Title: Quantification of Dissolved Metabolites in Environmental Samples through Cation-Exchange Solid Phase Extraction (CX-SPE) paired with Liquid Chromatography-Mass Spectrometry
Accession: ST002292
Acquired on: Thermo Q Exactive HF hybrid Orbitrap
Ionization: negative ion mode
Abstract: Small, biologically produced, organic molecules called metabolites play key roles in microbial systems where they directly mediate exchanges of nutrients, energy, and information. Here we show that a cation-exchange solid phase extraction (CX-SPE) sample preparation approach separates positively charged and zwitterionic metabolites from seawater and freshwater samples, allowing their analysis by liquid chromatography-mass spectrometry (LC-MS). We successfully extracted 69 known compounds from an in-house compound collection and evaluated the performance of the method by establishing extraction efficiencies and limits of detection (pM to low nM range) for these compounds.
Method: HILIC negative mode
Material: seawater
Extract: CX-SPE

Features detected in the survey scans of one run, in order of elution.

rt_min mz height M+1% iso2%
7.56 214.081 1.9e5 - -
7.56 123.970 7.7e4 - -
7.56 184.001 5.9e4 - -
7.56 137.024 5.6e4 - -
7.57 258.922 3.5e4 - -
7.59 93.972 4.5e4 - -
7.60 159.067 2.6e5 - -
7.60 150.067 2.6e5 - -
7.60 107.024 2.3e5 - -
7.60 186.078 2.2e5 - -
7.60 147.067 2.0e5 - -
7.60 175.062 2.0e5 - -
7.60 65.997 1.8e5 - -
7.60 177.078 1.8e5 - -
7.60 162.067 1.7e5 - -
7.60 90.009 1.7e5 - -
7.60 108.019 1.7e5 - -
7.60 93.008 1.5e5 - -
7.60 108.056 1.5e5 - -
7.60 135.067 1.4e5 - -
7.60 149.046 1.4e5 - -
7.60 134.072 1.4e5 - -
7.60 144.056 1.3e5 - -
7.60 121.040 1.3e5 - -
7.60 198.078 1.1e5 - -
7.60 202.073 1.0e5 - -
7.60 84.019 1.0e5 - -
7.60 216.089 1.0e5 - -
7.60 69.008 9.9e4 - -
7.60 76.987 8.9e4 - -
7.60 185.082 8.7e4 - -
7.60 119.024 8.6e4 - -
7.60 89.013 8.4e4 - -
7.60 160.062 8.3e4 - -
7.60 174.078 7.7e4 - -
7.60 135.055 7.3e4 - -
7.60 109.051 7.3e4 - -
7.60 98.035 6.5e4 - -
7.60 210.078 6.4e4 - -
7.60 148.062 6.3e4 - -
7.60 139.050 5.7e4 - -
7.60 108.039 5.6e4 - -
7.60 115.050 4.0e4 - -
7.62 123.901 1.5e5 - -
7.62 125.035 1.2e5 - -
7.62 161.046 8.8e4 - -
7.62 200.094 6.6e4 - -
7.62 183.067 5.9e4 - -
7.62 194.012 4.4e4 - -
7.62 173.990 4.0e4 - -
7.62 127.075 4.0e4 - -
7.63 167.053 1.4e5 - -
7.63 137.986 8.3e4 - -
7.63 178.996 6.5e4 - -
7.63 151.062 6.5e4 - -
7.63 188.057 6.1e4 - -
7.63 107.037 5.6e4 - -
7.63 100.003 4.7e4 - -
7.63 174.067 4.6e4 - -
7.63 158.046 4.6e4 - -
7.63 138.030 4.3e4 - -
7.63 181.986 4.1e4 - -
7.63 150.030 4.1e4 - -
7.65 116.024 1.0e5 - -
7.66 164.082 5.8e4 - -
7.66 207.050 5.2e4 - -
7.66 215.010 5.0e4 - -
7.66 164.046 4.2e4 - -
7.68 228.034 2.5e5 - -
7.68 212.131 7.1e4 - -
7.68 61.036 5.2e4 - -
7.68 82.960 4.7e4 - -
7.70 203.489 8.8e4 - -
7.70 194.973 6.9e4 - -
7.70 139.975 4.1e4 - -
7.71 61.996 2.6e5 - -
7.71 393.010 3.9e4 - -
7.71 162.030 3.6e4 - -
7.71 74.961 3.5e4 - -
7.74 124.051 2.2e5 - -
7.74 95.024 1.9e5 - -
7.74 138.066 1.8e5 - -
7.74 108.019 1.1e5 - -
7.74 173.083 9.8e4 - -
7.74 120.019 5.1e4 - -
7.74 203.093 4.7e4 - -
7.74 123.019 3.8e4 - -
7.74 94.004 3.5e4 - -
7.76 160.051 7.9e4 - -
7.76 108.995 4.7e4 - -
7.76 146.054 4.1e4 - -
7.76 184.085 3.7e4 - -
7.76 95.060 3.6e4 - -
7.77 89.023 1.1e5 - -
7.77 139.998 5.0e4 - -
7.77 379.138 3.7e4 - -
7.77 204.088 3.5e4 - -
7.79 167.053 1.5e5 - -
7.79 201.113 1.4e5 - -
7.79 257.939 9.2e4 - -
7.79 109.991 6.4e4 - -
7.79 224.093 4.8e4 - -
7.79 61.004 4.6e4 - -
7.79 156.056 4.3e4 - -
7.79 136.862 3.6e4 - -
7.79 95.984 3.6e4 - -
7.79 225.077 3.6e4 - -
7.81 141.000 1.4e5 - -
7.81 212.017 7.3e4 - -
7.81 166.014 5.0e4 - -
7.82 395.091 3.8e4 - -
7.84 61.027 7.3e4 - -
7.84 157.086 4.4e4 - -
7.84 326.188 3.7e4 - -
7.85 89.013 7.3e4 - -
7.85 79.029 3.9e4 - -
7.85 188.057 3.9e4 - -
7.85 76.003 3.9e4 - -
7.87 146.965 1.2e5 - -
7.87 118.050 5.2e4 - -
7.87 257.240 4.5e4 - -
7.87 137.046 4.1e4 - -
7.87 215.083 3.4e4 - -
7.88 241.218 3.7e4 - -
7.90 109.051 4.8e4 - -
7.92 139.965 1.8e5 - -
7.92 122.035 1.5e5 - -
7.92 61.004 5.7e4 - -
7.92 108.039 5.5e4 - -
7.93 226.010 4.4e4 - -
7.95 227.118 5.8e4 - -
7.95 119.946 3.7e4 - -
7.96 102.055 1.1e5 - -
7.96 78.973 5.3e4 - -
7.96 234.042 4.0e4 - -
7.98 61.036 5.6e4 - -
7.98 94.963 4.3e4 - -
7.99 114.935 2.2e5 - -
7.99 212.133 6.4e4 - -
7.99 215.056 3.5e4 - -
8.01 79.956 2.4e5 - -
8.01 287.912 4.3e4 - -
8.01 259.936 4.1e4 - -
8.01 134.894 3.6e4 - -
8.02 227.057 5.1e4 - -
8.02 395.091 3.5e4 - -
8.04 233.155 4.0e4 - -
8.06 61.115 1.7e5 - -
8.06 209.934 5.1e4 - -
8.06 234.922 4.1e4 - -
8.06 366.035 3.6e4 - -
8.07 125.899 7.6e4 - -
8.07 200.986 5.0e4 - -
8.07 560.876 3.5e4 - -
8.09 194.906 1.2e5 - -
8.09 164.046 3.7e4 - -
8.09 337.331 3.5e4 - -
8.10 214.081 2.3e5 - -
8.10 61.017 7.1e4 - -
8.12 170.101 3.8e4 - -
8.13 116.933 1.2e5 - -
8.13 122.035 1.0e5 - -
8.13 93.045 7.1e4 - -
8.13 215.010 5.0e4 - -
8.13 123.067 4.7e4 - -
8.13 108.039 4.3e4 - -
8.13 203.093 3.6e4 - -
8.15 94.996 5.6e4 - -
8.15 136.936 4.4e4 - -
8.17 133.059 3.9e4 - -
8.20 61.027 7.0e4 - -
8.20 100.052 4.9e4 - -
8.20 156.056 3.8e4 - -
8.21 190.001 9.2e4 - -
8.21 166.957 8.8e4 - -
8.23 136.051 1.7e5 - -
8.23 133.051 1.6e5 - -
8.23 66.009 9.0e4 - -
8.23 200.094 6.1e4 - -
8.23 160.062 4.3e4 - -
8.23 164.082 4.2e4 - -
8.24 95.984 4.6e4 - -
8.24 158.072 3.8e4 - -
8.26 189.983 6.7e4 - -
8.26 61.005 6.1e4 - -
8.26 178.054 6.1e4 - -
8.26 178.815 5.4e4 - -
8.26 392.997 3.7e4 - -
8.27 167.053 1.5e5 - -
8.27 290.007 1.2e5 - -
8.27 292.005 1.1e5 - -
8.27 180.827 6.7e4 - -
8.27 253.884 6.3e4 - -
8.27 212.132 6.3e4 - -
8.27 169.849 6.0e4 - -
8.27 222.765 5.7e4 - -
8.27 176.817 4.5e4 - -
8.27 138.874 3.8e4 - -
8.27 136.877 3.5e4 - -
8.27 110.939 3.5e4 - -
8.29 330.862 2.1e5 16 107
8.29 182.825 1.1e5 - -
8.29 163.896 9.4e4 - -
8.29 255.882 7.5e4 - -
8.29 167.851 5.2e4 - -
8.29 224.763 4.8e4 - -
8.31 165.894 9.1e4 - -
8.31 61.036 5.5e4 - -
8.31 184.823 5.4e4 - -
8.31 259.732 4.8e4 - -
8.32 256.879 5.2e4 - -
8.32 257.734 4.7e4 - -
8.32 94.963 3.8e4 - -
8.32 312.851 3.6e4 - -
8.35 301.889 8.3e4 - -
8.37 303.887 9.8e4 - -
8.37 108.019 5.3e4 - -
8.37 93.972 3.6e4 - -
8.38 108.995 3.6e4 - -
8.42 116.071 3.6e4 - -
8.42 134.046 3.5e4 - -
8.43 61.027 6.1e4 - -
8.43 216.497 5.2e4 - -
8.43 152.035 3.8e4 - -
8.45 228.089 4.1e4 - -
8.46 122.035 1.1e5 - -
8.46 224.093 4.7e4 - -
8.46 156.056 4.1e4 - -
8.49 167.053 1.3e5 - -
8.49 146.965 9.9e4 - -
8.49 125.899 6.2e4 - -
8.49 229.072 4.0e4 - -
8.49 74.961 3.6e4 - -
8.51 124.121 2.0e5 - -
8.51 90.970 3.5e4 - -
8.53 78.966 2.2e5 - -
8.53 313.931 7.4e4 - -
8.53 136.936 4.9e4 - -
8.53 127.896 3.4e4 - -
8.54 194.940 8.9e4 - -
8.54 212.019 6.9e4 - -
8.54 61.017 4.9e4 - -
8.54 94.962 4.7e4 - -
8.56 118.040 2.2e5 - -
8.56 76.987 6.8e4 - -
8.57 124.051 2.3e5 - -
8.57 186.078 2.1e5 - -
8.57 90.009 1.8e5 - -
8.57 66.009 1.8e5 - -
8.57 175.062 1.7e5 - -
8.57 173.083 1.2e5 - -
8.57 167.053 1.1e5 - -
8.57 202.073 9.7e4 - -
8.57 216.089 7.7e4 - -
8.57 84.027 5.5e4 - -
8.57 237.090 5.3e4 - -
8.57 133.059 5.2e4 - -
8.57 148.062 4.7e4 - -
8.57 78.973 4.7e4 - -
8.57 151.051 4.5e4 - -
8.57 366.035 3.5e4 - -
8.59 195.051 1.9e5 - -
8.59 119.946 4.0e4 - -
8.59 158.126 3.5e4 - -
8.60 61.036 5.0e4 - -
8.60 421.170 3.8e4 - -
8.62 227.116 5.9e4 - -
8.63 125.899 6.3e4 - -
8.63 94.997 4.0e4 - -
8.65 364.889 3.7e4 - -
8.67 202.499 4.8e4 - -
8.67 226.010 4.0e4 - -
8.67 176.082 3.7e4 - -
8.67 377.983 3.6e4 - -
8.68 167.053 1.5e5 - -
8.68 136.862 4.4e4 - -
8.70 153.039 1.2e5 - -
8.70 183.992 7.3e4 - -
8.70 174.961 6.3e4 - -
8.70 207.050 4.9e4 - -
8.70 238.128 3.6e4 - -
8.71 156.056 6.2e4 - -
8.71 211.074 4.7e4 - -
8.71 188.057 4.4e4 - -
8.71 200.057 4.4e4 - -
8.71 166.014 4.3e4 - -
8.71 188.093 3.8e4 - -
8.73 116.034 9.9e4 - -
8.74 243.100 4.7e4 - -
8.74 146.054 3.9e4 - -
8.74 337.331 3.7e4 - -
8.76 111.019 1.5e5 - -
8.76 122.035 1.5e5 - -
8.76 162.959 9.2e4 - -
8.76 93.008 9.1e4 - -
8.76 158.046 5.5e4 - -
8.76 84.019 5.1e4 - -
8.76 84.044 3.5e4 - -
8.81 156.944 1.0e5 - -
8.81 105.018 5.4e4 - -
8.81 94.004 4.1e4 - -
8.84 217.108 9.4e4 - -
8.84 212.133 7.4e4 - -
8.84 227.113 5.9e4 - -
8.85 155.946 1.3e5 - -
8.85 162.030 4.0e4 - -
8.85 110.939 3.6e4 - -
8.85 233.155 3.5e4 - -
8.87 79.956 2.6e5 - -
8.87 120.959 1.7e5 - -
8.87 159.968 5.0e4 - -
8.87 222.964 4.9e4 - -
8.90 102.055 1.1e5 - -
8.90 61.027 5.9e4 - -
8.90 170.082 4.6e4 - -
8.95 144.975 1.0e5 - -
8.95 61.005 6.3e4 - -
8.95 113.060 6.3e4 - -
8.95 221.154 3.4e4 - -
8.96 134.972 5.8e4 - -
8.96 228.932 5.4e4 - -
8.96 157.011 4.8e4 - -
8.98 61.036 5.9e4 - -
8.98 259.936 4.6e4 - -
8.98 172.992 4.2e4 - -
8.98 377.983 4.1e4 - -
8.99 312.012 8.9e4 - -
8.99 366.036 4.1e4 - -
9.01 174.954 2.7e5 - -
9.01 272.019 1.8e5 - -
9.01 141.001 1.4e5 - -
9.01 188.939 9.6e4 - -
9.01 212.018 7.3e4 - -
9.01 208.042 3.5e4 - -
9.04 144.056 1.5e5 - -
9.04 176.997 1.0e5 - -
9.04 120.019 7.6e4 - -
9.04 122.071 4.2e4 - -
9.04 117.045 3.7e4 - -
9.04 155.036 3.5e4 - -
9.06 166.014 4.3e4 - -
9.06 124.001 3.9e4 - -
9.07 127.075 7.1e4 - -
9.07 132.029 6.0e4 - -
9.07 61.027 5.9e4 - -
9.09 151.051 3.5e4 - -
9.09 159.030 3.5e4 - -
9.11 216.089 8.6e4 - -
9.11 138.030 6.0e4 - -
9.11 200.057 5.5e4 - -
9.11 237.089 4.8e4 - -
9.11 84.027 4.7e4 - -
9.11 151.062 4.6e4 - -
9.11 162.030 4.0e4 - -
9.12 68.013 2.7e5 - -
9.12 65.997 1.6e5 - -
9.12 121.040 1.4e5 - -
9.12 172.062 1.3e5 - -
9.12 202.073 1.0e5 - -
9.12 135.067 1.0e5 - -
9.12 125.899 8.4e4 - -
9.12 161.046 8.1e4 - -
9.12 76.987 6.4e4 - -
9.12 76.003 5.8e4 - -
9.12 227.115 5.6e4 - -
9.12 94.004 4.2e4 - -
9.12 123.067 3.7e4 - -
9.14 66.009 1.8e5 - -
9.14 90.009 1.6e5 - -
9.14 190.073 9.5e4 - -
9.14 161.083 8.5e4 - -
9.14 200.094 7.6e4 - -
9.14 160.062 6.6e4 - -
9.14 227.112 6.0e4 - -
9.14 178.062 4.8e4 - -
9.14 140.046 4.7e4 - -
9.14 142.040 3.9e4 - -
9.15 141.000 1.4e5 - -
9.18 366.887 5.0e4 - -
9.18 249.058 3.5e4 - -
9.20 364.890 1.4e5 - -
9.20 93.044 1.2e5 - -
9.20 290.906 5.7e4 - -
9.23 287.912 1.6e5 - -
9.23 306.013 5.5e4 - -
9.25 74.961 1.6e5 - -
9.25 177.981 1.3e5 - -
9.25 211.931 1.2e5 - -
9.25 259.936 1.1e5 - -
9.25 336.899 8.5e4 - -
9.25 304.016 8.2e4 - -
9.25 61.027 7.8e4 - -
9.25 130.956 5.9e4 - -
9.25 243.088 5.8e4 - -
9.25 417.180 5.4e4 - -
9.25 94.963 4.7e4 - -
9.25 310.130 4.7e4 - -
9.25 223.029 4.4e4 - -
9.25 122.032 3.5e4 - -
9.26 140.071 2.5e5 - -
